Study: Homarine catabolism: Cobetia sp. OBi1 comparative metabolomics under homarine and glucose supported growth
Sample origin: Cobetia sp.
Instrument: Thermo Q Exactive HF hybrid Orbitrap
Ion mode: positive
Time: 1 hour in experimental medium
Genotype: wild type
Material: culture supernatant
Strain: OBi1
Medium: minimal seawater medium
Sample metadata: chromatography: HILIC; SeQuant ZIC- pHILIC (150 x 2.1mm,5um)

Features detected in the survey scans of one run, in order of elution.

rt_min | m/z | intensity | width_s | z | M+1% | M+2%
1.52 | 372.239 | 4.3e4 | 11 | - | - | -
1.52 | 297.113 | 4.2e4 | 6 | - | - | -
1.52 | 224.100 | 4.1e4 | 55 | - | - | -
1.52 | 384.239 | 3.9e4 | 10 | - | - | -
1.52 | 396.275 | 3.6e4 | 6 | - | - | -
1.52 | 344.186 | 2.7e4 | 6 | - | - | -
1.52 | 413.052 | 2.0e4 | 5 | - | - | -
1.54 | 300.218 | 8.8e4 | 10 | - | - | -
1.54 | 372.067 | 5.1e4 | 6 | - | - | -
1.54 | 356.244 | 4.9e4 | 17 | - | - | -
1.54 | 354.265 | 4.4e4 | 11 | - | - | -
1.54 | 374.064 | 4.0e4 | 8 | - | - | -
1.54 | 283.166 | 3.6e4 | 7 | - | - | -
1.54 | 358.166 | 3.2e4 | 6 | - | - | -
1.54 | 324.218 | 2.9e4 | 16 | - | - | -
1.54 | 322.202 | 2.8e4 | 6 | - | - | -
1.54 | 211.109 | 2.7e4 | 22 | - | - | -
1.54 | 358.259 | 2.2e4 | 6 | - | - | -
1.55 | 292.223 | 1.5e5 | 11 | - | - | -
1.55 | 314.233 | 3.8e4 | 14 | - | - | -
1.55 | 277.180 | 3.7e4 | 8 | - | - | -
1.55 | 332.207 | 3.7e4 | 8 | - | - | -
1.55 | 362.170 | 3.7e4 | 6 | - | - | -
1.55 | 302.233 | 3.0e4 | 5 | - | - | -
1.55 | 342.191 | 2.3e4 | 9 | - | - | -
1.57 | 293.196 | 1.2e5 | 11 | - | - | -
1.57 | 358.122 | 7.1e4 | 7 | - | - | -
1.57 | 253.123 | 6.9e4 | 13 | - | - | -
1.57 | 308.208 | 5.4e4 | 13 | - | - | -
1.57 | 368.244 | 5.0e4 | 15 | - | - | -
1.57 | 382.296 | 3.2e4 | 8 | - | - | -
1.57 | 346.223 | 3.0e4 | 5 | - | - | -
1.58 | 310.223 | 1.1e5 | 15 | - | - | -
1.58 | 240.196 | 6.5e4 | 12 | - | - | -
1.58 | 328.212 | 5.2e4 | 19 | - | - | -
1.58 | 386.254 | 4.8e4 | 17 | - | - | -
1.58 | 310.202 | 4.5e4 | 14 | - | - | -
1.58 | 280.176 | 4.4e4 | 8 | - | - | -
1.58 | 340.213 | 3.5e4 | 9 | - | - | -
1.58 | 332.186 | 3.5e4 | 19 | - | - | -
1.58 | 326.197 | 3.4e4 | 11 | - | - | -
1.58 | 313.155 | 3.3e4 | 8 | - | - | -
1.58 | 324.202 | 3.2e4 | 8 | - | - | -
1.58 | 277.129 | 3.2e4 | 5 | - | - | -
1.58 | 330.192 | 3.2e4 | 6 | - | - | -
1.58 | 249.149 | 3.1e4 | 7 | - | - | -
1.58 | 331.003 | 2.9e4 | 6 | - | - | -
1.58 | 334.165 | 2.4e4 | 7 | - | - | -
1.58 | 356.207 | 2.3e4 | 8 | - | - | -
1.60 | 277.084 | 6.8e4 | 8 | - | - | -
1.60 | 171.138 | 6.7e4 | 11 | - | - | -
1.62 | 209.097 | 1.5e5 | 7 | - | - | -
1.62 | 296.207 | 1.0e5 | 8 | - | - | -
1.62 | 213.149 | 7.4e4 | 22 | - | - | -
1.62 | 157.123 | 7.2e4 | 9 | - | - | -
1.62 | 269.118 | 6.1e4 | 10 | - | - | -
1.62 | 234.171 | 4.8e4 | 8 | - | - | -
1.62 | 322.187 | 4.6e4 | 8 | - | - | -
1.62 | 314.176 | 4.6e4 | 11 | - | - | -
1.62 | 140.011 | 4.3e4 | 13 | - | - | -
1.62 | 314.197 | 3.9e4 | 10 | - | - | -
1.62 | 314.212 | 3.4e4 | 7 | - | - | -
1.62 | 261.123 | 3.3e4 | 9 | - | - | -
1.62 | 342.228 | 3.2e4 | 17 | - | - | -
1.62 | 358.223 | 2.9e4 | 13 | - | - | -
1.62 | 292.191 | 2.9e4 | 7 | - | - | -
1.63 | 98.985 | 1.2e5 | 15 | - | - | -
1.63 | 244.191 | 1.2e5 | 10 | - | - | -
1.63 | 195.138 | 1.1e5 | 17 | - | - | -
1.63 | 308.135 | 1.0e5 | 8 | - | - | -
1.63 | 324.239 | 1.0e5 | 9 | - | - | -
1.63 | 279.181 | 9.1e4 | 8 | - | - | -
1.63 | 272.143 | 8.9e4 | 15 | - | - | -
1.63 | 273.089 | 8.7e4 | 10 | - | - | -
1.63 | 269.154 | 7.7e4 | 12 | - | - | -
1.63 | 294.228 | 6.5e4 | 15 | - | - | -
1.63 | 213.113 | 6.4e4 | 6 | - | - | -
1.63 | 330.228 | 6.0e4 | 15 | - | - | -
1.63 | 258.207 | 6.0e4 | 17 | - | - | -
1.63 | 251.107 | 5.9e4 | 8 | - | - | -
1.63 | 300.181 | 5.0e4 | 20 | - | - | -
1.63 | 265.180 | 4.7e4 | 13 | - | - | -
1.63 | 281.118 | 4.4e4 | 12 | - | - | -
1.63 | 256.137 | 4.3e4 | 6 | - | - | -
1.63 | 293.175 | 3.2e4 | 10 | - | - | -
1.63 | 179.143 | 3.1e4 | 6 | - | - | -
1.63 | 283.155 | 2.6e4 | 7 | - | - | -
1.65 | 183.078 | 1.5e5 | 8 | - | - | -
1.65 | 264.069 | 1.5e5 | 8 | - | - | -
1.65 | 158.154 | 1.5e5 | 14 | - | - | -
1.65 | 119.069 | 1.5e5 | 27 | - | - | -
1.65 | 139.112 | 5.8e4 | 31 | - | - | -
1.65 | 225.091 | 5.8e4 | 9 | - | - | -
1.65 | 280.212 | 5.2e4 | 11 | - | - | -
1.65 | 233.118 | 5.0e4 | 15 | - | - | -
1.65 | 177.114 | 4.3e4 | 9 | - | - | -
1.65 | 247.133 | 3.8e4 | 9 | - | - | -
1.65 | 267.102 | 3.2e4 | 7 | - | - | -
1.65 | 243.160 | 3.0e4 | 8 | - | - | -
1.66 | 181.123 | 1.1e5 | 18 | - | - | -
1.66 | 235.155 | 1.1e5 | 12 | - | - | -
1.66 | 272.186 | 8.9e4 | 22 | - | - | -
1.66 | 286.202 | 7.2e4 | 15 | - | - | -
1.66 | 237.149 | 6.4e4 | 19 | - | - | -
1.66 | 221.139 | 6.2e4 | 6 | - | - | -
1.66 | 239.165 | 6.0e4 | 13 | - | - | -
1.66 | 207.138 | 5.6e4 | 22 | - | - | -
1.66 | 254.176 | 5.6e4 | 10 | - | - | -
1.66 | 253.144 | 5.0e4 | 7 | - | - | -
1.66 | 282.171 | 4.6e4 | 18 | - | - | -
1.66 | 279.160 | 4.6e4 | 24 | - | - | -
1.66 | 133.064 | 4.0e4 | 52 | - | - | -
1.66 | 235.133 | 3.7e4 | 8 | - | - | -
1.66 | 250.107 | 3.2e4 | 5 | - | - | -
1.68 | 249.170 | 1.4e5 | 8 | - | - | -
1.68 | 342.080 | 1.3e5 | 8 | - | - | -
1.68 | 450.195 | 1.0e5 | 19 | - | - | -
1.68 | 266.197 | 9.7e4 | 9 | - | - | -
1.68 | 252.181 | 7.9e4 | 10 | - | - | -
1.68 | 257.234 | 7.6e4 | 8 | - | - | -
1.68 | 290.197 | 7.3e4 | 38 | - | - | -
1.68 | 232.170 | 6.1e4 | 13 | - | - | -
1.68 | 241.144 | 5.6e4 | 24 | - | - | -
1.68 | 282.113 | 4.5e4 | 11 | - | - | -
1.68 | 360.239 | 4.2e4 | 14 | - | - | -
1.68 | 294.207 | 4.2e4 | 12 | - | - | -
1.68 | 312.217 | 3.7e4 | 15 | - | - | -
1.68 | 231.160 | 3.6e4 | 9 | - | - | -
1.68 | 205.086 | 3.4e4 | 11 | - | - | -
1.68 | 87.045 | 3.3e4 | 6 | - | - | -
1.68 | 233.154 | 3.1e4 | 9 | - | - | -
1.69 | 211.133 | 1.5e5 | 11 | - | - | -
1.69 | 274.202 | 1.4e5 | 12 | - | - | -
1.69 | 193.123 | 1.0e5 | 15 | - | - | -
1.69 | 111.081 | 8.6e4 | 31 | - | - | -
1.69 | 183.138 | 8.1e4 | 12 | - | - | -
1.69 | 229.144 | 7.7e4 | 13 | - | - | -
1.69 | 273.127 | 7.5e4 | 8 | - | - | -
1.69 | 209.118 | 7.4e4 | 16 | - | - | -
1.69 | 223.133 | 6.0e4 | 14 | - | - | -
1.69 | 245.096 | 5.9e4 | 13 | - | - | -
1.69 | 238.165 | 5.7e4 | 9 | - | - | -
1.69 | 252.124 | 5.4e4 | 13 | - | - | -
1.69 | 235.170 | 5.3e4 | 9 | - | - | -
1.69 | 274.165 | 5.1e4 | 39 | - | - | -
1.69 | 113.060 | 5.1e4 | 16 | - | - | -
1.69 | 197.154 | 4.9e4 | 8 | - | - | -
1.69 | 147.117 | 4.6e4 | 9 | - | - | -
1.69 | 294.170 | 4.3e4 | 13 | - | - | -
1.69 | 247.154 | 4.2e4 | 6 | - | - | -
1.69 | 270.170 | 4.1e4 | 7 | - | - | -
1.69 | 280.118 | 3.9e4 | 10 | - | - | -
1.69 | 264.160 | 3.8e4 | 12 | - | - | -
1.69 | 312.239 | 3.6e4 | 6 | - | - | -
1.71 | 173.081 | 1.6e5 | 8 | - | - | -
1.71 | 105.034 | 1.4e5 | 13 | - | - | -
1.71 | 284.186 | 1.3e5 | 14 | - | - | -
1.71 | 101.097 | 1.2e5 | 7 | - | - | -
1.71 | 225.149 | 8.7e4 | 14 | - | - | -
1.71 | 252.217 | 6.8e4 | 8 | - | - | -
1.71 | 267.159 | 6.0e4 | 12 | - | - | -
1.71 | 187.097 | 5.9e4 | 6 | - | - | -
1.71 | 199.133 | 5.3e4 | 24 | - | - | -
1.71 | 221.154 | 5.1e4 | 18 | - | - | -
1.71 | 155.071 | 4.4e4 | 8 | - | - | -
1.71 | 151.097 | 4.3e4 | 11 | - | - | -
1.71 | 191.107 | 4.1e4 | 13 | - | - | -
1.71 | 266.176 | 3.2e4 | 13 | - | - | -
1.72 | 268.212 | 1.6e5 | 8 | - | - | -
1.72 | 256.155 | 1.2e5 | 16 | - | - | -
1.72 | 345.169 | 1.1e5 | 7 | - | - | -
1.72 | 83.086 | 1.1e5 | 9 | - | - | -
1.72 | 262.166 | 1.1e5 | 13 | - | - | -
1.72 | 238.123 | 1.0e5 | 14 | - | - | -
1.72 | 227.128 | 9.1e4 | 15 | - | - | -
1.72 | 295.212 | 7.5e4 | 11 | - | - | -
1.72 | 288.217 | 7.2e4 | 19 | - | - | -
1.72 | 240.160 | 6.6e4 | 16 | - | - | -
1.72 | 148.097 | 6.6e4 | 6 | - | - | -
1.72 | 192.139 | 6.2e4 | 18 | - | - | -
1.72 | 223.116 | 6.0e4 | 8 | - | - | -
1.72 | 171.102 | 6.0e4 | 11 | - | - | -
1.72 | 195.102 | 5.1e4 | 15 | - | - | -
1.72 | 145.123 | 4.7e4 | 6 | - | - | -
1.72 | 271.079 | 4.7e4 | 7 | - | - | -
1.72 | 475.298 | 4.2e4 | 15 | - | - | -
1.72 | 216.066 | 4.0e4 | 4 | - | - | -
1.72 | 304.176 | 3.8e4 | 20 | - | - | -
1.74 | 209.154 | 1.4e5 | 14 | - | - | -
1.74 | 169.086 | 1.3e5 | 13 | - | - | -
1.74 | 258.134 | 1.2e5 | 8 | - | - | -
1.74 | 227.165 | 1.1e5 | 9 | - | - | -
1.74 | 105.045 | 9.8e4 | 69 | - | - | -
1.74 | 165.091 | 9.7e4 | 28 | - | - | -
1.74 | 115.076 | 9.0e4 | 21 | - | - | -
1.74 | 253.086 | 8.1e4 | 16 | - | - | -
1.74 | 202.123 | 8.0e4 | 13 | - | - | -
1.74 | 235.076 | 6.9e4 | 6 | - | - | -
1.74 | 240.181 | 6.9e4 | 16 | - | - | -
1.74 | 133.102 | 6.2e4 | 17 | - | - | -
